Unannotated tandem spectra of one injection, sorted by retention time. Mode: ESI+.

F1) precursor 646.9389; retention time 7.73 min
(103.046 51%) (117.098 88%) (175.138 100%) (233.179 77%) (313.204 52%) (331.217 81%) (335.265 54%) (389.254 46%) (471.379 47%) (613.405 70%) (613.902 48%) (620.416 72%) (620.915 63%) (643.433 56%)

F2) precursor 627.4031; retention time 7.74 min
(103.045 1%) (117.096 3%) (175.138 2%) (233.179 1%) (361.185 2%) (389.253 2%) (419.225 2%) (477.267 2%) (535.310 1%) (591.388 1%) (593.354 2%) (598.401 3%) (598.902 2%) (627.401 100%)

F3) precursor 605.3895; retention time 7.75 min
(87.052 1%) (117.098 4%) (157.107 1%) (165.097 2%) (175.137 2%) (375.199 3%) (433.245 1%) (491.284 1%) (549.326 1%) (569.384 1%) (576.388 3%) (576.891 2%) (603.410 1%) (605.388 100%)

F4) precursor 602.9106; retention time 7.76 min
(103.045 74%) (117.097 100%) (157.126 41%) (165.095 41%) (175.136 63%) (233.180 50%) (375.202 61%) (433.242 89%) (491.279 37%) (549.326 36%) (569.371 47%) (569.870 42%) (576.385 99%) (576.885 52%)

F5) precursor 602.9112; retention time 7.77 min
(103.046 32%) (117.096 99%) (118.102 22%) (131.078 26%) (175.139 63%) (255.163 26%) (375.203 43%) (433.248 31%) (491.284 48%) (549.323 24%) (569.372 27%) (576.389 100%) (576.890 43%) (601.356 25%)

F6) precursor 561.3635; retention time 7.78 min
(117.097 3%) (131.076 7%) (175.140 3%) (447.299 2%) (525.351 38%) (525.855 22%) (526.355 9%) (526.862 3%) (558.021 8%) (558.357 8%) (558.693 8%) (559.025 2%) (559.382 4%) (561.363 100%)

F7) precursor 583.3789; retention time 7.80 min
(87.051 2%) (117.097 3%) (131.077 3%) (175.139 2%) (313.202 1%) (331.172 1%) (389.214 2%) (505.295 2%) (547.367 2%) (554.376 4%) (554.868 3%) (555.381 1%) (563.362 2%) (583.376 100%)

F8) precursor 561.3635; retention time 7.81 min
(117.094 3%) (131.075 9%) (233.176 3%) (313.205 3%) (331.217 4%) (525.352 47%) (525.854 34%) (526.355 9%) (558.021 10%) (558.358 20%) (558.693 7%) (559.027 4%) (559.371 8%) (561.362 100%)

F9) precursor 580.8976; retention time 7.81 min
(117.097 57%) (131.075 33%) (175.138 35%) (313.201 23%) (389.219 35%) (447.264 25%) (505.294 18%) (547.369 19%) (547.862 18%) (554.373 100%) (554.872 50%) (555.383 29%) (563.337 46%) (579.354 20%)

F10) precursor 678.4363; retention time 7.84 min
(117.097 3%) (131.076 16%) (133.092 2%) (175.137 3%) (186.128 1%) (193.120 2%) (233.179 2%) (620.739 1%) (642.428 11%) (642.931 7%) (643.429 5%) (653.403 1%) (676.414 4%) (678.438 100%)

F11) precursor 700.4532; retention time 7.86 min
(99.091 1%) (103.044 2%) (117.096 6%) (131.075 2%) (157.107 1%) (175.137 3%) (186.128 3%) (507.276 2%) (623.362 1%) (664.443 1%) (664.935 1%) (671.454 2%) (697.429 1%) (700.450 100%)

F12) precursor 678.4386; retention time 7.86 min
(103.046 2%) (103.082 1%) (117.097 5%) (131.076 7%) (175.138 3%) (233.180 2%) (389.250 1%) (642.423 4%) (642.925 3%) (643.427 2%) (649.428 2%) (675.422 2%) (676.416 2%) (678.437 100%)

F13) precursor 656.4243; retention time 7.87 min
(117.098 5%) (131.075 6%) (175.137 3%) (233.178 3%) (389.254 1%) (419.226 1%) (535.296 2%) (593.347 1%) (620.405 5%) (620.912 3%) (621.415 3%) (627.912 1%) (651.405 1%) (656.424 100%)

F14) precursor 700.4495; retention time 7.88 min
(99.088 1%) (103.045 2%) (117.097 5%) (131.076 2%) (175.139 3%) (233.179 2%) (313.201 1%) (389.249 1%) (391.197 2%) (507.279 1%) (664.446 2%) (671.453 1%) (681.401 1%) (700.450 100%)

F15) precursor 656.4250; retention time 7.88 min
(108.093 1%) (117.097 4%) (131.074 3%) (175.140 3%) (233.177 1%) (419.228 1%) (447.298 1%) (593.346 1%) (620.411 4%) (620.912 2%) (621.420 2%) (627.419 2%) (627.923 2%) (656.426 100%)

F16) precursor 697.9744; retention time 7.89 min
(108.091 37%) (117.097 100%) (157.125 27%) (175.138 92%) (186.129 37%) (233.181 48%) (333.150 33%) (389.256 30%) (623.366 28%) (671.448 41%) (671.953 28%) (681.404 39%) (694.462 76%) (694.971 31%)

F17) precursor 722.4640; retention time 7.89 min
(87.052 2%) (103.045 2%) (117.097 6%) (131.077 2%) (175.139 5%) (186.131 2%) (233.177 3%) (377.188 2%) (389.253 2%) (447.289 3%) (493.267 2%) (609.342 2%) (667.392 2%) (722.464 100%)

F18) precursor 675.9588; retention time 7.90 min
(108.093 26%) (115.081 23%) (117.097 100%) (175.139 61%) (233.178 26%) (347.171 26%) (371.245 22%) (405.212 26%) (521.293 31%) (579.337 22%) (642.425 30%) (649.432 40%) (649.938 23%) (672.442 25%)

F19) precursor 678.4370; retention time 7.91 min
(99.088 1%) (117.098 4%) (175.138 3%) (186.129 2%) (233.180 2%) (347.168 2%) (389.253 1%) (405.211 2%) (463.255 2%) (579.337 1%) (637.378 1%) (649.434 2%) (649.935 1%) (678.438 100%)

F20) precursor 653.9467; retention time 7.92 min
(117.097 100%) (175.139 51%) (186.129 21%) (233.178 28%) (389.255 32%) (419.226 40%) (447.291 21%) (535.319 21%) (593.349 40%) (620.409 26%) (627.424 25%) (627.922 22%) (650.428 24%) (651.396 31%)

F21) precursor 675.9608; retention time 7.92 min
(87.051 19%) (99.086 19%) (117.097 100%) (175.138 52%) (186.129 28%) (233.179 20%) (347.169 22%) (389.252 22%) (405.208 24%) (521.291 27%) (579.345 17%) (637.382 17%) (649.436 48%) (672.446 30%)

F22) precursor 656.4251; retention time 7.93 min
(117.098 4%) (175.137 3%) (186.129 1%) (233.177 1%) (313.203 2%) (361.184 1%) (419.225 2%) (477.268 2%) (535.314 1%) (593.352 2%) (627.427 2%) (627.924 1%) (651.392 2%) (656.424 100%)

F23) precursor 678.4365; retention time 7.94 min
(103.046 2%) (117.097 4%) (131.076 2%) (157.108 2%) (175.137 3%) (347.169 2%) (405.210 2%) (447.292 2%) (463.256 2%) (521.295 1%) (579.333 2%) (649.428 2%) (649.938 1%) (678.437 100%)

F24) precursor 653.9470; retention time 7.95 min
(99.086 33%) (103.045 69%) (117.096 99%) (157.129 35%) (175.139 100%) (233.179 39%) (361.184 48%) (389.250 33%) (419.228 43%) (477.270 36%) (535.313 40%) (593.349 50%) (627.421 70%) (651.393 52%)

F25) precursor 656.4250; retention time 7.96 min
(103.046 2%) (117.098 4%) (175.137 2%) (186.129 1%) (313.203 1%) (361.192 2%) (389.254 1%) (419.230 2%) (477.267 2%) (593.352 1%) (627.415 1%) (627.924 1%) (651.391 2%) (656.425 100%)

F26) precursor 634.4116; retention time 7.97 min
(103.046 1%) (108.093 1%) (117.097 4%) (175.139 2%) (313.201 1%) (375.202 1%) (389.255 1%) (491.281 1%) (549.325 1%) (598.396 1%) (605.410 2%) (605.914 2%) (607.369 1%) (634.411 100%)

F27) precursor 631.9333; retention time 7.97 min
(103.046 44%) (117.097 100%) (157.110 34%) (157.128 30%) (175.138 38%) (233.178 24%) (375.205 29%) (433.243 39%) (491.286 28%) (605.408 36%) (605.911 32%) (607.375 26%) (628.416 25%) (630.377 23%)

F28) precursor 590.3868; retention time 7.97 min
(117.097 5%) (131.078 8%) (299.177 2%) (411.374 2%) (447.295 4%) (462.276 2%) (532.675 2%) (533.026 3%) (533.350 3%) (554.304 2%) (554.375 32%) (554.873 20%) (555.375 9%) (590.386 100%)

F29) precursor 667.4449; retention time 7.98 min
(103.047 31%) (117.098 83%) (131.077 66%) (175.139 49%) (347.170 27%) (634.406 81%) (634.920 42%) (635.417 28%) (637.382 43%) (663.924 48%) (664.416 100%) (664.909 55%) (665.414 64%) (665.498 29%)

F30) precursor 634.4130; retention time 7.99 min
(87.051 2%) (103.045 1%) (117.097 5%) (175.139 2%) (233.179 2%) (375.202 2%) (389.255 2%) (433.243 2%) (447.292 1%) (491.284 1%) (549.327 2%) (605.408 3%) (607.358 1%) (634.411 100%)

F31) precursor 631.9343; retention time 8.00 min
(103.045 65%) (115.082 32%) (117.097 100%) (175.139 44%) (233.179 43%) (313.203 32%) (375.199 78%) (433.243 37%) (447.288 32%) (491.287 39%) (576.724 42%) (605.410 85%) (605.913 38%) (628.425 67%)

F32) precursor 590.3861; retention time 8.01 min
(117.097 8%) (131.077 9%) (175.140 7%) (343.173 4%) (389.252 4%) (411.366 3%) (532.695 4%) (533.343 5%) (554.376 46%) (554.879 32%) (555.378 15%) (569.321 4%) (587.437 4%) (590.385 100%)

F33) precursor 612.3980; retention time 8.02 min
(87.049 1%) (117.097 5%) (131.077 2%) (175.139 2%) (186.127 1%) (233.178 2%) (279.234 1%) (389.219 1%) (447.254 1%) (505.296 3%) (583.394 4%) (583.897 2%) (584.900 1%) (612.398 100%)

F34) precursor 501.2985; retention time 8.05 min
(499.229 2%) (499.278 4%) (499.342 35%) (501.300 100%)

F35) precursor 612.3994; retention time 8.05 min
(117.061 2%) (117.097 5%) (175.138 2%) (233.178 1%) (279.235 1%) (313.204 2%) (331.177 3%) (389.219 2%) (447.257 2%) (505.299 2%) (563.333 2%) (583.399 3%) (583.895 3%) (612.398 100%)

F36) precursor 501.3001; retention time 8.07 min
(498.364 4%) (499.342 100%) (501.299 98%)

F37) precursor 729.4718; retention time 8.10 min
(99.088 2%) (103.046 2%) (115.081 2%) (117.098 6%) (157.108 2%) (175.138 4%) (233.180 2%) (313.203 2%) (333.154 2%) (391.196 2%) (565.320 2%) (623.363 3%) (681.397 2%) (729.471 100%)

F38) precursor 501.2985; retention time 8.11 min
(498.368 8%) (499.289 14%) (499.342 100%) (501.301 75%)

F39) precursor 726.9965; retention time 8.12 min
(103.046 28%) (117.096 100%) (157.108 52%) (157.129 40%) (175.138 70%) (186.130 55%) (233.179 49%) (333.158 33%) (389.252 45%) (391.196 34%) (507.280 29%) (623.366 26%) (723.486 97%) (723.984 45%)

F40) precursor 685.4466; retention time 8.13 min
(99.087 1%) (103.045 2%) (117.097 5%) (157.110 2%) (175.139 3%) (186.129 2%) (233.179 2%) (361.186 2%) (389.254 3%) (419.228 2%) (447.296 2%) (593.354 2%) (651.395 3%) (685.446 100%)

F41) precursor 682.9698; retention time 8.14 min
(103.045 43%) (115.082 24%) (117.098 100%) (157.129 31%) (175.138 66%) (205.113 25%) (233.178 41%) (361.188 33%) (389.253 36%) (419.224 29%) (535.308 26%) (593.350 23%) (651.395 37%) (679.449 22%)

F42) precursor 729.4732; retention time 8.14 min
(99.086 2%) (117.097 6%) (131.076 3%) (157.108 3%) (157.126 2%) (175.138 4%) (186.126 4%) (233.180 3%) (389.250 2%) (447.294 3%) (507.270 3%) (623.370 2%) (681.413 2%) (729.472 100%)

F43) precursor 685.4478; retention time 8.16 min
(103.045 1%) (117.097 3%) (157.108 2%) (175.138 3%) (186.130 2%) (233.179 2%) (255.160 2%) (361.188 2%) (389.253 2%) (477.268 2%) (535.312 2%) (593.352 2%) (651.395 2%) (685.446 100%)

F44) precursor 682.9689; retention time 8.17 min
(99.089 30%) (117.097 100%) (157.108 40%) (175.139 51%) (233.179 37%) (361.188 38%) (389.255 35%) (419.230 42%) (447.295 33%) (535.312 36%) (593.355 42%) (651.397 39%) (656.445 34%) (679.453 56%)

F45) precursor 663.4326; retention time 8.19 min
(99.088 1%) (103.046 1%) (117.097 3%) (157.110 2%) (175.139 2%) (233.179 2%) (331.209 1%) (389.256 2%) (433.245 2%) (491.287 3%) (607.367 2%) (634.427 3%) (661.457 1%) (663.432 100%)

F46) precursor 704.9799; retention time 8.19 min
(99.087 36%) (103.047 33%) (117.097 66%) (157.110 35%) (175.139 46%) (233.178 58%) (313.201 35%) (405.209 29%) (447.293 27%) (463.257 25%) (637.381 27%) (700.966 27%) (701.468 100%) (701.972 62%)

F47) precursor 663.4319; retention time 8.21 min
(103.044 3%) (117.098 6%) (175.136 3%) (375.198 2%) (389.255 2%) (433.249 2%) (447.297 3%) (491.294 3%) (549.325 2%) (607.360 2%) (634.433 2%) (634.928 3%) (661.462 2%) (663.432 100%)

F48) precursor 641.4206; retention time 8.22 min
(117.063 3%) (117.098 7%) (175.138 3%) (186.128 2%) (389.217 3%) (447.262 3%) (505.308 2%) (581.716 3%) (605.404 2%) (605.898 2%) (612.416 7%) (612.925 2%) (621.387 2%) (641.418 100%)

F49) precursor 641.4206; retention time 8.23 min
(117.061 3%) (117.097 4%) (175.138 3%) (313.203 2%) (331.214 2%) (389.222 2%) (447.261 2%) (447.293 2%) (563.345 2%) (581.378 2%) (581.722 2%) (612.415 2%) (612.917 3%) (641.419 100%)

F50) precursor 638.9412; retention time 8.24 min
(115.080 37%) (117.098 57%) (175.137 67%) (233.176 37%) (389.221 43%) (505.304 48%) (563.352 44%) (581.383 44%) (612.422 51%) (612.914 58%) (635.419 100%) (635.727 47%) (636.074 40%) (636.406 41%)

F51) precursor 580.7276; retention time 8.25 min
(115.082 30%) (117.095 35%) (157.108 39%) (175.139 40%) (177.117 27%) (331.219 28%) (371.244 36%) (389.253 100%) (397.231 25%) (397.373 27%) (447.302 42%) (505.337 68%) (539.302 33%) (542.332 32%)

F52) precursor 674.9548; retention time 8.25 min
(115.081 32%) (117.097 46%) (131.075 99%) (175.141 59%) (361.186 34%) (419.233 29%) (521.333 34%) (615.416 30%) (641.416 100%) (641.922 75%) (642.437 31%) (671.424 54%) (671.939 41%) (673.396 35%)

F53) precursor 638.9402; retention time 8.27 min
(99.087 43%) (117.061 48%) (117.096 94%) (175.137 79%) (389.219 58%) (389.254 47%) (447.265 52%) (505.296 51%) (581.245 69%) (612.415 100%) (612.920 70%) (621.386 44%) (635.406 40%) (636.075 42%)

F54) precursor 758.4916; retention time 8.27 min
(99.086 2%) (103.046 2%) (117.097 6%) (175.137 6%) (186.127 3%) (233.177 3%) (313.202 2%) (389.251 3%) (391.196 2%) (447.294 2%) (623.364 3%) (681.404 2%) (739.443 3%) (758.491 100%)

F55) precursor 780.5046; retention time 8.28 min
(87.051 2%) (99.087 2%) (117.097 8%) (157.111 3%) (175.138 6%) (186.129 3%) (233.178 4%) (377.179 2%) (389.253 3%) (447.296 2%) (551.301 2%) (667.390 3%) (725.433 2%) (780.506 100%)

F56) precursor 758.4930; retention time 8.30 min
(117.097 6%) (157.108 3%) (157.127 2%) (158.081 2%) (175.138 5%) (186.129 3%) (233.179 3%) (389.253 3%) (447.294 2%) (449.241 2%) (623.361 3%) (681.405 3%) (739.449 4%) (758.492 100%)

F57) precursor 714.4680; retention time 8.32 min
(99.088 2%) (103.047 3%) (117.097 5%) (157.111 2%) (175.138 5%) (233.181 3%) (389.251 2%) (419.230 2%) (447.293 2%) (477.265 2%) (535.309 3%) (593.350 2%) (709.439 2%) (714.465 100%)

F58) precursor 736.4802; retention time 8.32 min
(117.097 5%) (157.109 2%) (157.130 2%) (175.139 5%) (186.130 2%) (233.177 2%) (389.255 2%) (405.214 3%) (447.295 2%) (463.258 2%) (521.291 2%) (579.337 2%) (695.419 2%) (736.478 100%)

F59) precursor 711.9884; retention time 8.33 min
(87.051 42%) (117.097 100%) (175.139 100%) (233.179 49%) (331.210 36%) (419.228 48%) (447.296 36%) (477.270 49%) (505.337 42%) (593.351 34%) (651.390 42%) (708.469 48%) (708.967 35%) (709.435 54%)

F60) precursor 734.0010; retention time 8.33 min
(103.047 38%) (108.093 39%) (117.096 100%) (157.111 34%) (175.137 95%) (186.129 49%) (233.180 57%) (389.257 54%) (405.212 47%) (447.296 43%) (463.253 34%) (579.334 39%) (696.423 37%) (730.487 62%)

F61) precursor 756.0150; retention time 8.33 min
(115.081 20%) (117.097 51%) (157.129 21%) (175.137 37%) (186.130 17%) (233.180 27%) (389.257 17%) (447.289 15%) (449.235 20%) (739.439 17%) (751.996 26%) (752.505 100%) (753.006 43%) (753.501 18%)

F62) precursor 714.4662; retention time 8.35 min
(117.097 6%) (157.110 2%) (175.139 3%) (186.130 2%) (233.178 1%) (313.202 2%) (361.188 2%) (389.251 2%) (477.271 3%) (535.312 2%) (593.351 2%) (651.392 3%) (709.437 4%) (714.467 100%)

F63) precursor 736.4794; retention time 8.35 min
(99.086 2%) (115.083 2%) (117.098 5%) (133.091 2%) (157.110 3%) (175.139 4%) (186.131 3%) (233.177 2%) (389.253 3%) (405.213 2%) (463.251 2%) (579.342 2%) (695.416 3%) (736.479 100%)

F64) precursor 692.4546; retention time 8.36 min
(103.045 2%) (117.099 4%) (157.109 2%) (157.127 2%) (161.085 2%) (175.138 3%) (186.130 2%) (233.178 4%) (313.203 2%) (433.243 2%) (491.284 2%) (607.369 2%) (689.428 2%) (692.454 100%)

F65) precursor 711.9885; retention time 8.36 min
(103.046 42%) (117.097 100%) (175.137 65%) (186.128 32%) (233.180 31%) (361.190 30%) (447.296 28%) (535.310 28%) (593.356 36%) (651.398 38%) (708.474 34%) (708.793 41%) (709.123 36%) (709.441 51%)

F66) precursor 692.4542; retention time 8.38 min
(99.087 2%) (103.046 2%) (117.097 5%) (157.112 2%) (175.139 4%) (313.199 2%) (389.255 2%) (433.242 3%) (447.292 2%) (491.282 2%) (549.327 2%) (607.368 2%) (665.400 3%) (692.451 100%)

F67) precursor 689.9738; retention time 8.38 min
(87.052 29%) (103.045 40%) (108.092 36%) (117.096 100%) (157.110 41%) (175.138 62%) (233.180 46%) (389.253 31%) (433.234 36%) (447.297 32%) (549.321 35%) (607.371 28%) (665.410 34%) (686.457 45%)

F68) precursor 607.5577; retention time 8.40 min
(109.108 11%) (123.123 10%) (135.122 11%) (149.137 13%) (179.184 8%) (189.169 10%) (203.184 13%) (205.200 11%) (217.200 9%) (243.215 12%) (257.231 13%) (285.262 13%) (369.354 100%) (370.358 32%)

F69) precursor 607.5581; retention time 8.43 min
(109.108 13%) (121.108 8%) (123.122 11%) (135.123 11%) (149.137 14%) (163.154 9%) (189.168 13%) (203.184 11%) (205.200 9%) (257.230 11%) (259.247 9%) (285.262 14%) (369.355 100%) (370.359 35%)

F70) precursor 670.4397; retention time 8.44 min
(99.085 2%) (117.060 2%) (117.097 5%) (157.123 2%) (175.139 3%) (313.200 2%) (389.219 3%) (447.257 2%) (505.311 2%) (621.390 2%) (641.440 3%) (642.445 2%) (668.066 2%) (670.440 100%)

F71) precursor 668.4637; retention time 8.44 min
(117.097 100%) (157.108 26%) (175.138 67%) (233.180 34%) (331.207 30%) (389.218 32%) (389.244 27%) (447.261 43%) (505.294 35%) (641.443 50%) (641.942 43%) (665.098 98%) (665.434 81%) (665.766 46%)

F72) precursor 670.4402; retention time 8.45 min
(117.062 3%) (117.098 8%) (175.138 4%) (233.181 3%) (313.196 2%) (389.219 2%) (389.254 2%) (447.260 3%) (505.302 2%) (563.346 2%) (621.381 4%) (641.434 6%) (641.935 2%) (670.440 100%)

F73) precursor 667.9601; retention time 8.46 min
(117.061 24%) (117.097 45%) (175.136 50%) (331.210 20%) (389.217 27%) (447.265 21%) (641.433 35%) (641.942 29%) (664.447 22%) (664.766 91%) (665.096 100%) (665.436 72%) (665.766 29%) (666.100 23%)

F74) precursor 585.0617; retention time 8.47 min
(89.068 58%) (115.083 62%) (133.092 80%) (175.137 99%) (331.215 63%) (389.256 100%) (447.290 88%) (462.283 52%) (495.280 76%) (505.343 53%) (553.317 73%) (563.384 68%) (582.033 93%) (583.396 52%)

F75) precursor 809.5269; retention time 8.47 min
(115.082 3%) (117.097 7%) (157.108 5%) (157.128 3%) (175.137 7%) (233.181 3%) (313.203 3%) (369.354 13%) (370.357 5%) (389.256 4%) (447.294 3%) (725.429 3%) (783.472 4%) (809.526 100%)

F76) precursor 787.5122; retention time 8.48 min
(99.086 4%) (117.097 9%) (157.109 4%) (175.139 5%) (186.128 3%) (233.179 4%) (391.194 3%) (447.295 3%) (505.334 2%) (565.321 3%) (623.365 3%) (681.403 3%) (739.440 3%) (787.512 100%)

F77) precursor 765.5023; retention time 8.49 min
(99.087 3%) (117.096 7%) (157.109 5%) (175.140 6%) (186.129 4%) (233.177 3%) (389.252 4%) (447.294 3%) (521.294 3%) (579.339 3%) (637.371 3%) (695.425 3%) (753.459 3%) (765.500 100%)

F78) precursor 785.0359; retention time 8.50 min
(87.051 34%) (115.082 28%) (117.096 100%) (157.128 34%) (175.138 93%) (233.179 51%) (391.199 29%) (447.293 36%) (505.337 29%) (681.405 29%) (739.445 41%) (781.022 29%) (781.526 75%) (782.029 29%)

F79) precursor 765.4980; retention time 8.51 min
(103.046 4%) (117.097 9%) (157.109 4%) (175.138 5%) (186.130 3%) (233.180 4%) (331.212 2%) (389.254 3%) (405.212 2%) (447.292 4%) (637.379 3%) (695.422 3%) (753.464 3%) (765.500 100%)

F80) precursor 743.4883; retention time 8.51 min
(103.046 3%) (117.097 6%) (157.109 3%) (157.127 3%) (175.138 4%) (186.130 3%) (313.205 2%) (331.212 2%) (361.185 3%) (389.255 3%) (447.293 2%) (651.395 2%) (709.434 3%) (743.488 100%)

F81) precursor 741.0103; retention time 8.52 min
(117.096 100%) (157.110 27%) (157.128 28%) (175.139 79%) (186.130 32%) (233.178 44%) (389.252 28%) (419.228 26%) (447.295 33%) (477.270 33%) (535.310 31%) (593.351 35%) (709.435 28%) (737.489 43%)

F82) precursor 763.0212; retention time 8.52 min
(99.086 32%) (117.096 100%) (157.109 38%) (175.137 81%) (186.130 39%) (233.179 57%) (313.201 32%) (389.257 39%) (447.296 34%) (463.257 31%) (579.337 31%) (695.421 37%) (753.463 32%) (759.505 45%)

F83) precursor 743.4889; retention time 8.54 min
(103.045 3%) (117.097 5%) (157.110 2%) (175.137 4%) (233.181 3%) (313.202 2%) (389.252 3%) (419.228 3%) (447.299 3%) (477.270 2%) (535.310 3%) (593.352 3%) (709.437 2%) (743.487 100%)

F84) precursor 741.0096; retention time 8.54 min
(99.086 30%) (103.046 36%) (117.098 100%) (157.109 44%) (157.129 35%) (175.138 87%) (186.131 33%) (233.179 67%) (313.204 31%) (389.253 47%) (447.297 48%) (593.352 31%) (709.435 35%) (737.495 61%)

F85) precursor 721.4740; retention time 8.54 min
(103.044 3%) (117.097 6%) (157.109 3%) (157.128 3%) (175.138 4%) (389.253 4%) (433.244 3%) (447.294 3%) (491.285 3%) (549.331 3%) (607.371 3%) (665.412 3%) (718.460 3%) (721.474 100%)

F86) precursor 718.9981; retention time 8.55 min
(103.045 42%) (117.097 100%) (157.128 50%) (175.138 94%) (233.179 43%) (313.203 27%) (331.216 30%) (389.253 52%) (433.245 31%) (447.298 41%) (491.283 37%) (607.366 42%) (665.409 37%) (715.474 34%)

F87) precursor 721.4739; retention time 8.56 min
(99.086 3%) (103.045 2%) (117.097 8%) (157.128 2%) (175.138 6%) (186.129 3%) (233.179 2%) (389.253 3%) (447.296 2%) (491.284 2%) (549.331 2%) (607.365 3%) (665.411 3%) (721.474 100%)

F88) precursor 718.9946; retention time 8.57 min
(103.045 73%) (115.081 47%) (117.097 100%) (157.128 39%) (175.139 79%) (186.128 62%) (233.180 47%) (389.250 50%) (433.241 60%) (447.295 41%) (549.324 51%) (607.367 41%) (665.412 59%) (715.485 44%)

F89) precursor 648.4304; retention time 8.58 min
(117.097 20%) (133.093 12%) (175.137 15%) (389.251 12%) (447.298 11%) (590.717 9%) (591.063 15%) (612.414 42%) (612.912 26%) (613.420 9%) (645.081 14%) (645.410 15%) (645.466 8%) (648.425 100%)

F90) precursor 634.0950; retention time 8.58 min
(115.082 28%) (117.097 83%) (175.138 70%) (177.117 26%) (233.180 40%) (313.202 35%) (331.212 26%) (389.253 100%) (447.296 90%) (448.294 28%) (505.336 81%) (563.382 62%) (576.389 28%) (621.422 36%)

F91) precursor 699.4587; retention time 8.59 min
(117.096 6%) (133.091 2%) (157.126 3%) (175.137 5%) (186.129 3%) (389.254 4%) (447.261 3%) (621.382 2%) (639.761 2%) (670.455 2%) (679.427 4%) (697.090 2%) (697.420 2%) (699.457 100%)

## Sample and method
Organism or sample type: Mus musculus
Mass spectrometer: impact
Infection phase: post
Health: Chagas disease (infected)
Method: LC-MS C18 positive ESI, maXis Impact
Extract: 50% methanol
Treatment: Trypanosoma cruzi infection (CL+Luc)
Material: feces
Time: day 90 post-infection
Latitude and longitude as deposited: 32.84 N, 117.26 W
Keywords: Chagas, fecal, Trypanosoma cruzi
